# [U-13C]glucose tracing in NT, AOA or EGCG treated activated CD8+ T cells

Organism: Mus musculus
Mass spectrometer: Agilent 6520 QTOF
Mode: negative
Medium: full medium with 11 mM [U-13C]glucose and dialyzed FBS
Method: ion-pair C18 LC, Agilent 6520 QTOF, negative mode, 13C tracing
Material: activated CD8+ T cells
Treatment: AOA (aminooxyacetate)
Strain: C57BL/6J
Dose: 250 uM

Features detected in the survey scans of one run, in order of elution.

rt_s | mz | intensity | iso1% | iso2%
357 | 572.618 | 4.0e3 | - | -
357 | 686.536 | 4.0e3 | - | -
357 | 456.700 | 3.7e3 | - | -
357 | 806.450 | 3.5e3 | - | -
357 | 392.747 | 2.8e3 | - | -
357 | 690.535 | 2.3e3 | - | -
357 | 398.743 | 2.2e3 | - | -
357 | 632.575 | 2.2e3 | - | -
357 | 744.491 | 2.2e3 | - | -
357 | 574.615 | 2.2e3 | - | -
357 | 980.324 | 2.0e3 | - | -
357 | 746.494 | 1.9e3 | - | -
357 | 516.657 | 1.7e3 | - | -
357 | 1040.285 | 1.6e3 | - | -
357 | 340.784 | 1.4e3 | - | -
357 | 596.583 | 1.4e3 | 59 | -
357 | 595.582 | 1.4e3 | - | -
357 | 922.364 | 1.4e3 | - | -
357 | 801.439 | 1.4e3 | - | -
357 | 866.413 | 1.2e3 | - | -
357 | 458.698 | 1.2e3 | - | -
357 | 522.690 | 3.8e3 | - | -
357 | 520.692 | 3.6e3 | - | -
357 | 404.774 | 3.6e3 | - | -
357 | 464.731 | 3.4e3 | - | -
357 | 160.915 | 2.7e3 | - | -
357 | 406.774 | 2.6e3 | - | -
357 | 222.868 | 2.4e3 | - | -
357 | 282.824 | 2.1e3 | - | -
357 | 162.912 | 1.9e3 | - | -
357 | 344.820 | 3.6e3 | - | -
357 | 412.806 | 3.3e3 | - | -
357 | 356.845 | 4.5e3 | - | -
357 | 492.820 | 4.5e3 | - | -
357 | 424.833 | 4.3e3 | - | -
357 | 686.754 | 4.3e3 | - | -
357 | 550.779 | 3.9e3 | - | -
357 | 754.739 | 3.0e3 | - | -
357 | 172.941 | 2.1e3 | - | -
358 | 696.784 | 4.3e3 | - | -
358 | 694.787 | 4.1e3 | - | -
358 | 626.799 | 4.0e3 | - | -
358 | 628.796 | 4.0e3 | - | -
358 | 832.760 | 2.6e3 | - | -
358 | 900.746 | 2.5e3 | - | -
358 | 774.800 | 4.2e3 | - | -
358 | 739.807 | 1.2e3 | - | -
358 | 840.789 | 4.1e3 | 47 | 81
358 | 908.780 | 3.2e3 | 41 | 84
358 | 976.767 | 2.8e3 | - | -
358 | 978.764 | 2.0e3 | - | -
358 | 880.797 | 1.7e3 | - | -
358 | 1112.743 | 1.5e3 | - | -
358 | 879.801 | 1.5e3 | - | -
358 | 811.813 | 1.5e3 | - | -
358 | 743.823 | 1.3e3 | - | -
358 | 947.789 | 1.2e3 | - | -
358 | 981.782 | 1.2e3 | - | -
358 | 778.818 | 1.5e3 | 45 | -
358 | 777.818 | 1.4e3 | - | -
358 | 845.804 | 1.3e3 | - | -
358 | 1050.773 | 1.1e3 | 46 | -
359 | 987.799 | 2.3e3 | - | -
359 | 952.803 | 2.2e3 | - | -
359 | 817.826 | 2.1e3 | 30 | -
359 | 748.834 | 2.1e3 | 68 | -
359 | 1088.778 | 1.5e3 | 88 | -
359 | 604.872 | 1.2e3 | - | -
359 | 913.795 | 1.2e3 | - | -
359 | 816.827 | 2.5e3 | - | -
359 | 884.816 | 2.4e3 | 74 | -
359 | 1020.790 | 1.7e3 | - | -
359 | 1326.738 | 1.5e3 | 76 | -
359 | 1191.753 | 1.4e3 | - | -
359 | 1156.765 | 1.3e3 | 94 | -
359 | 1054.783 | 4.4e3 | 59 | 36
359 | 784.830 | 4.1e3 | - | -
359 | 1122.770 | 3.3e3 | 46 | 36
359 | 715.846 | 2.5e3 | - | -
359 | 1258.746 | 1.9e3 | 79 | -
359 | 250.963 | 1.6e3 | - | -
359 | 1394.722 | 1.2e3 | 106 | -
360 | 788.349 | 1.3e3 | 58 | -
360 | 753.854 | 3.6e3 | 49 | -
360 | 788.848 | 2.1e3 | - | -
360 | 923.824 | 3.9e3 | 53 | -
360 | 1190.759 | 2.4e3 | 62 | 43
360 | 890.830 | 2.2e3 | - | -
360 | 1021.790 | 1.3e3 | - | -
360 | 856.836 | 2.3e3 | - | -
360 | 988.794 | 2.3e3 | - | -
360 | 953.803 | 1.6e3 | - | -
361 | 787.848 | 4.6e3 | - | -
361 | 184.058 | 1.5e3 | - | -
361 | 591.983 | 1.5e3 | - | -
361 | 523.996 | 1.3e3 | - | -
361 | 659.971 | 2.1e3 | - | -
361 | 388.020 | 1.3e3 | - | -
361 | 719.861 | 2.5e3 | 46 | -
361 | 795.939 | 1.3e3 | - | -
